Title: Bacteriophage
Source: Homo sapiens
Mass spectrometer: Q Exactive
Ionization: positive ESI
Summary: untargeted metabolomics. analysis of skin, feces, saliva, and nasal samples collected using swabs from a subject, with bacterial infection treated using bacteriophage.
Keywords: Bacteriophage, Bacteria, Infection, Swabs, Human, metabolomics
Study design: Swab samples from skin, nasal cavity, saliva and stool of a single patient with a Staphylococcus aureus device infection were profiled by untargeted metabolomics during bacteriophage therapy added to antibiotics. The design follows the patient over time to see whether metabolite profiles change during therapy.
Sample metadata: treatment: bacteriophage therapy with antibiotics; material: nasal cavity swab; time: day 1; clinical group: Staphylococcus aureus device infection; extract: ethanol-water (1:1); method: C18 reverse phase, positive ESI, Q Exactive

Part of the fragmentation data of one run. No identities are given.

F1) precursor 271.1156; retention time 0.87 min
> 50 %: [271.115]
4–15 %: [175.882 126.084]

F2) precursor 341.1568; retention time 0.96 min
> 50 %: [341.157]
4–15 %: [323.145 247.938 84.044]

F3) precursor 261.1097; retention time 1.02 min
> 50 %: [261.109]
15–50 %: [233.068 215.059 86.097]
4–15 %: [197.049 184.910 132.102]

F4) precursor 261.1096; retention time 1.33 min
> 50 %: [261.109]
4–15 %: [189.983 123.080]

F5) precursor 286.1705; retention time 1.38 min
> 50 %: [286.171]
4–15 %: [268.159 244.974]
≤ 4 %: [54.031]

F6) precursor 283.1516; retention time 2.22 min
> 50 %: [283.152]
15–50 %: [265.141]

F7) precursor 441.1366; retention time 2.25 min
> 50 %: [441.137]
4–15 %: [271.060 259.078 144.875 142.122 123.044 107.913 57.930]

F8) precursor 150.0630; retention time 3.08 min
> 50 %: [150.063 106.037]
15–50 %: [105.033]
≤ 4 %: [96.052 95.049]

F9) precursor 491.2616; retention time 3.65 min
> 50 %: [491.257]
4–15 %: [440.226 378.849 351.799 335.183 335.146 225.110 191.105 173.132 163.112 145.101 143.107 137.095 137.060 135.081 133.101 109.101 109.065 107.086 99.044 93.070 71.050]

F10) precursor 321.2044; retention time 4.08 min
> 50 %: [321.204]
4–15 %: [303.195 235.133 175.111 155.106 153.091 151.112 147.117 135.080 133.101 127.112 125.096 121.101 121.065 119.085 109.065 107.086 95.049 93.070 85.065 81.070 69.070]

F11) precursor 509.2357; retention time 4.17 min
> 50 %: [509.236]
4–15 %: [305.370 243.793 207.138 163.112 141.091 135.081 133.101 127.112 125.096 125.059 123.080 119.086 109.065 107.085 99.044 95.085 95.049 93.070 71.050 59.050 56.945]

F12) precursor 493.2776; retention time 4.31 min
> 50 %: [249.109 145.101 125.096 109.101 107.086 99.081 99.044]
15–50 %: [189.127 163.111 155.106 149.097 147.081 131.086 123.081 123.041 121.102 109.065 95.085 93.070 81.070 71.049 59.049]

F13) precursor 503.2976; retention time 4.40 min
> 50 %: [503.290]
4–15 %: [149.096 135.080 127.111 125.096 123.080 121.101 119.086 109.101 107.085 105.070 97.065 85.065 69.034]

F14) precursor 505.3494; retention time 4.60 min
> 50 %: [487.337 165.091 163.112 127.112 125.096 121.101 119.086 109.101 107.085 95.086 93.070 71.049 69.070]
15–50 %: [250.124 173.095 161.096 155.105 151.112 141.091 135.117 133.101 123.043]

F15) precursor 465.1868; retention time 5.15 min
> 50 %: [465.188]
4–15 %: [447.310 429.301 419.312 419.176 401.300 331.938 221.151 185.238 163.111 125.096 113.133 109.065 99.080 81.070 59.917]

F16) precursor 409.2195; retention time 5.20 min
> 50 %: [409.216]
4–15 %: [335.146 333.742 307.151 257.046 222.789 194.818 159.117 157.103 145.101 120.045 119.085 109.101 107.086 95.085 83.086 81.070 71.086 69.070 57.070]

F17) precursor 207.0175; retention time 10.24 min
> 50 %: [115.964]
15–50 %: [133.975]
4–15 %: [184.001 165.991 156.991 116.972]
≤ 4 %: [207.017 165.113 142.975 138.980 102.956 84.946 74.938]
